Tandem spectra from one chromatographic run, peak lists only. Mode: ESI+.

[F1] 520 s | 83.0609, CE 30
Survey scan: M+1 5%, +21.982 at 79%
| MZ | int (%) |
| :--- | :--- |
| 51.022 | 1 |
| 56.050 | 3 |
| 57.057 | 1 |
| 68.001 | 1 |
| 83.061 | 100 |

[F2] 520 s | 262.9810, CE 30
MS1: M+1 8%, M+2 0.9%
| MZ | int (%) |
| :--- | :--- |
| 104.993 | 100 |

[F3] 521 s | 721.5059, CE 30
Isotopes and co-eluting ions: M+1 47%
| MZ | int (%) |
| :--- | :--- |
| 59.061 | 100 |

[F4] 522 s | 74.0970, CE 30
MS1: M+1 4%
| MZ | int (%) |
| :--- | :--- |
| 56.050 | 3 |
| 57.034 | 1 |
| 57.045 | 1 |
| 74.097 | 100 |

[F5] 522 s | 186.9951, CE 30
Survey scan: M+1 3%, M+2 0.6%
| MZ | int (%) |
| :--- | :--- |
| 104.993 | 100 |

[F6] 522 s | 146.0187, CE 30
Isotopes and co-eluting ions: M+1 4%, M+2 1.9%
| MZ | int (%) |
| :--- | :--- |
| 55.028 | 74 |
| 104.993 | 100 |

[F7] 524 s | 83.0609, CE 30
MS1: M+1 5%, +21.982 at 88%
| MZ | int (%) |
| :--- | :--- |
| 51.968 | 1 |
| 56.050 | 3 |
| 83.061 | 100 |

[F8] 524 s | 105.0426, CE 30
| MZ | int (%) |
| :--- | :--- |
| 60.081 | 100 |
| 61.644 | 59 |
| 65.880 | 74 |
| 68.705 | 70 |
| 70.716 | 70 |
| 74.460 | 61 |
| 82.504 | 78 |
| 85.912 | 76 |
| 89.731 | 66 |
| 92.165 | 68 |
| 95.704 | 76 |
| 103.198 | 56 |

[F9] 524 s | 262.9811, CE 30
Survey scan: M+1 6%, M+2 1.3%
| MZ | int (%) |
| :--- | :--- |
| 104.993 | 100 |

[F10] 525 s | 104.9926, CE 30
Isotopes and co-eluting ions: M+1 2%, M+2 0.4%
| MZ | int (%) |
| :--- | :--- |
| 60.082 | 49 |
| 61.085 | 100 |
| 66.961 | 52 |

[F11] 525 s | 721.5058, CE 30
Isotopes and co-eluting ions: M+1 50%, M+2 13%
| MZ | int (%) |
| :--- | :--- |
| 59.061 | 100 |

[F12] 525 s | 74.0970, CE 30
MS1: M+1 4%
| MZ | int (%) |
| :--- | :--- |
| 56.050 | 3 |
| 57.034 | 1 |
| 57.045 | 1 |
| 74.097 | 100 |

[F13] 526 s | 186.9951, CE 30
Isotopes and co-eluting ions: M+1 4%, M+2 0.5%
| MZ | int (%) |
| :--- | :--- |
| 104.993 | 100 |

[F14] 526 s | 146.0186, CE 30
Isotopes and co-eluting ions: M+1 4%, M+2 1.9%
| MZ | int (%) |
| :--- | :--- |
| 92.026 | 97 |
| 95.860 | 86 |
| 104.993 | 100 |
| 131.176 | 96 |

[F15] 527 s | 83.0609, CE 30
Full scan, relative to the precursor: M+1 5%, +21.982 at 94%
| MZ | int (%) |
| :--- | :--- |
| 56.050 | 3 |
| 75.004 | 1 |
| 83.061 | 100 |

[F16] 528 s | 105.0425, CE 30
| MZ | int (%) |
| :--- | :--- |
| 61.085 | 100 |
| 76.081 | 46 |
| 90.111 | 45 |

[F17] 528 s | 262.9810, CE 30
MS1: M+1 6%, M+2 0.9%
| MZ | int (%) |
| :--- | :--- |
| 104.993 | 100 |

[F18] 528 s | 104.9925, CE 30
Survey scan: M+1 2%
| MZ | int (%) |
| :--- | :--- |
| 56.023 | 48 |
| 60.081 | 100 |
| 61.085 | 70 |
| 80.890 | 38 |

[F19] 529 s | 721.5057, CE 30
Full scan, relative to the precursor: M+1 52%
| MZ | int (%) |
| :--- | :--- |
| 59.061 | 100 |

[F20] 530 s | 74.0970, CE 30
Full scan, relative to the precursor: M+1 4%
| MZ | int (%) |
| :--- | :--- |
| 56.050 | 3 |
| 57.034 | 1 |
| 57.045 | 1 |
| 74.097 | 100 |

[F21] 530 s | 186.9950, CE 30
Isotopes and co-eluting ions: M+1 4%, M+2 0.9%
| MZ | int (%) |
| :--- | :--- |
| 104.993 | 100 |

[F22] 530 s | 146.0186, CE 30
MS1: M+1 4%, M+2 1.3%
| MZ | int (%) |
| :--- | :--- |
| 104.993 | 100 |
| 119.052 | 49 |
| 128.039 | 53 |

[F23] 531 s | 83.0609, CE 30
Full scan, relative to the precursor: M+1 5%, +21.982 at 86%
| MZ | int (%) |
| :--- | :--- |
| 55.030 | 1 |
| 56.050 | 3 |
| 58.010 | 1 |
| 63.066 | 1 |
| 83.061 | 100 |

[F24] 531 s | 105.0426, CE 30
| MZ | int (%) |
| :--- | :--- |
| 60.081 | 92 |
| 61.085 | 100 |
| 68.898 | 62 |
| 81.942 | 60 |
| 85.903 | 64 |

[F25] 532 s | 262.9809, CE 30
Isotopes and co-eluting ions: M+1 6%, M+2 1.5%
| MZ | int (%) |
| :--- | :--- |
| 104.993 | 100 |

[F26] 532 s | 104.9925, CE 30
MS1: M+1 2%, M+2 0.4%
| MZ | int (%) |
| :--- | :--- |
| 52.081 | 62 |
| 60.081 | 100 |
| 61.085 | 79 |
| 101.907 | 66 |

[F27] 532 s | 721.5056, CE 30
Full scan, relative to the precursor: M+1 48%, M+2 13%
| MZ | int (%) |
| :--- | :--- |
| 59.061 | 100 |

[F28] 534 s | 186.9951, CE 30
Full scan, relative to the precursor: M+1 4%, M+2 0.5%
| MZ | int (%) |
| :--- | :--- |
| 104.993 | 100 |

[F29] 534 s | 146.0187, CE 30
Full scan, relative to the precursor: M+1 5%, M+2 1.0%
| MZ | int (%) |
| :--- | :--- |
| 54.011 | 63 |
| 62.493 | 69 |
| 64.327 | 67 |
| 95.701 | 81 |
| 104.993 | 100 |
| 114.253 | 81 |

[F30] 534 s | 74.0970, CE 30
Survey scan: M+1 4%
| MZ | int (%) |
| :--- | :--- |
| 56.050 | 3 |
| 57.034 | 2 |
| 57.045 | 1 |
| 74.097 | 100 |

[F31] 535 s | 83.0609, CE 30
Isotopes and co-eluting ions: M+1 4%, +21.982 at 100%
| MZ | int (%) |
| :--- | :--- |
| 56.050 | 3 |
| 67.979 | 1 |
| 72.935 | 1 |
| 83.061 | 100 |

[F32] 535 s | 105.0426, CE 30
| MZ | int (%) |
| :--- | :--- |
| 61.085 | 100 |
| 61.307 | 57 |
| 69.253 | 53 |
| 79.205 | 54 |
| 99.002 | 46 |

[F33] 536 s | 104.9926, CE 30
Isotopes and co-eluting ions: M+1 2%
| MZ | int (%) |
| :--- | :--- |
| 69.835 | 98 |
| 75.763 | 84 |
| 80.769 | 87 |
| 84.256 | 86 |
| 86.484 | 100 |
| 96.315 | 78 |

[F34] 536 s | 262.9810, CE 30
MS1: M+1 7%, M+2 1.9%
| MZ | int (%) |
| :--- | :--- |
| 104.993 | 100 |

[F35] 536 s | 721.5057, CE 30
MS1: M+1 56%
| MZ | int (%) |
| :--- | :--- |
| 59.061 | 100 |

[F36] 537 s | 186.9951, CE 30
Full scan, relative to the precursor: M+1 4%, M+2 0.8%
| MZ | int (%) |
| :--- | :--- |
| 104.993 | 100 |

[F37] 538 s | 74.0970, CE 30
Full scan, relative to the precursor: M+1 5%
| MZ | int (%) |
| :--- | :--- |
| 56.050 | 3 |
| 57.034 | 1 |
| 57.045 | 1 |
| 74.097 | 100 |

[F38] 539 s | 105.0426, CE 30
| MZ | int (%) |
| :--- | :--- |
| 60.081 | 64 |
| 61.085 | 100 |
| 88.062 | 50 |
| 96.130 | 42 |

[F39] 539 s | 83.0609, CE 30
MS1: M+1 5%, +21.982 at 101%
| MZ | int (%) |
| :--- | :--- |
| 56.050 | 3 |
| 75.986 | 1 |
| 83.061 | 100 |

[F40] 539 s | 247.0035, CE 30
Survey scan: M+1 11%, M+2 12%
| MZ | int (%) |
| :--- | :--- |
| 104.993 | 100 |
| 124.087 | 15 |

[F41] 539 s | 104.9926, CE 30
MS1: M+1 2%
| MZ | int (%) |
| :--- | :--- |
| 60.081 | 95 |
| 74.039 | 100 |
| 79.013 | 83 |

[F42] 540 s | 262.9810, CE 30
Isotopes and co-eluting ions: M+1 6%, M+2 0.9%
| MZ | int (%) |
| :--- | :--- |
| 104.993 | 100 |

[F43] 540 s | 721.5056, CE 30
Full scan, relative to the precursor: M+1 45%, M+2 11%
| MZ | int (%) |
| :--- | :--- |
| 59.061 | 100 |

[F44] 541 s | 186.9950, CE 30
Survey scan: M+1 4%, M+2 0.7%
| MZ | int (%) |
| :--- | :--- |
| 104.993 | 100 |

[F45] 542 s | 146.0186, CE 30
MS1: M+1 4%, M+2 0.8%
| MZ | int (%) |
| :--- | :--- |
| 61.065 | 100 |
| 86.097 | 100 |
| 100.914 | 94 |

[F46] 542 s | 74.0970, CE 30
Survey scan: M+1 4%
| MZ | int (%) |
| :--- | :--- |
| 56.050 | 2 |
| 57.034 | 1 |
| 74.097 | 100 |

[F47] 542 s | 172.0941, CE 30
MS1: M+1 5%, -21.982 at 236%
| MZ | int (%) |
| :--- | :--- |
| 172.094 | 100 |

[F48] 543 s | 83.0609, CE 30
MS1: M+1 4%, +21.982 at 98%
| MZ | int (%) |
| :--- | :--- |
| 56.050 | 3 |
| 72.993 | 1 |
| 83.061 | 100 |

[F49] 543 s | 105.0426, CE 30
| MZ | int (%) |
| :--- | :--- |
| 61.085 | 100 |
| 74.898 | 32 |
| 77.006 | 38 |
| 81.963 | 39 |

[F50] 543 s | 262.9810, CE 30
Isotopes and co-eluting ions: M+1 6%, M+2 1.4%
| MZ | int (%) |
| :--- | :--- |
| 104.993 | 100 |

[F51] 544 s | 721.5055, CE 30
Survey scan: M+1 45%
| MZ | int (%) |
| :--- | :--- |
| 59.061 | 100 |

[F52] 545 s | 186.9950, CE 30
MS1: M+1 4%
| MZ | int (%) |
| :--- | :--- |
| 104.993 | 100 |

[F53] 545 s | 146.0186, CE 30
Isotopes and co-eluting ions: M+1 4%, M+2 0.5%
| MZ | int (%) |
| :--- | :--- |
| 78.103 | 100 |
| 135.946 | 91 |
| 138.023 | 85 |

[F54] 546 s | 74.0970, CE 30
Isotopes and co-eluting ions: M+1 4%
| MZ | int (%) |
| :--- | :--- |
| 56.050 | 3 |
| 57.034 | 1 |
| 57.045 | 1 |
| 58.066 | 2 |
| 59.074 | 2 |
| 74.097 | 100 |

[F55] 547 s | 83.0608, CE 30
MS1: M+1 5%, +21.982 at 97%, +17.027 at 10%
| MZ | int (%) |
| :--- | :--- |
| 56.050 | 5 |
| 83.061 | 100 |

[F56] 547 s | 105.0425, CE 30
| MZ | int (%) |
| :--- | :--- |
| 55.056 | 59 |
| 61.085 | 100 |
| 65.883 | 57 |
| 79.889 | 52 |

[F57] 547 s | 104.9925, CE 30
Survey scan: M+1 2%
| MZ | int (%) |
| :--- | :--- |
| 60.081 | 63 |
| 61.085 | 100 |
| 83.999 | 52 |

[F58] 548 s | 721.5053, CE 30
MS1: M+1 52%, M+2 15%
| MZ | int (%) |
| :--- | :--- |
| 59.061 | 100 |

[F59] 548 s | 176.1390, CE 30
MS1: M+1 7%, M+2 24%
| MZ | int (%) |
| :--- | :--- |
| 118.086 | 100 |

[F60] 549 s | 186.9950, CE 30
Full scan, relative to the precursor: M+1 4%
| MZ | int (%) |
| :--- | :--- |
| 104.993 | 100 |

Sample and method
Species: Mus musculus
Acquired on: Thermo Q Exactive HF-X Orbitrap
Run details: material: Liver; treatment: fasting 18 h; genotype: hepatic Pptc7 knockout; method: HILIC positive mode; extract: acetonitrile/methanol/water 4/4/2; chromatography: HILIC; Merck ZIC-HILIC (2.1x100 mm, 3.5 μm)
Data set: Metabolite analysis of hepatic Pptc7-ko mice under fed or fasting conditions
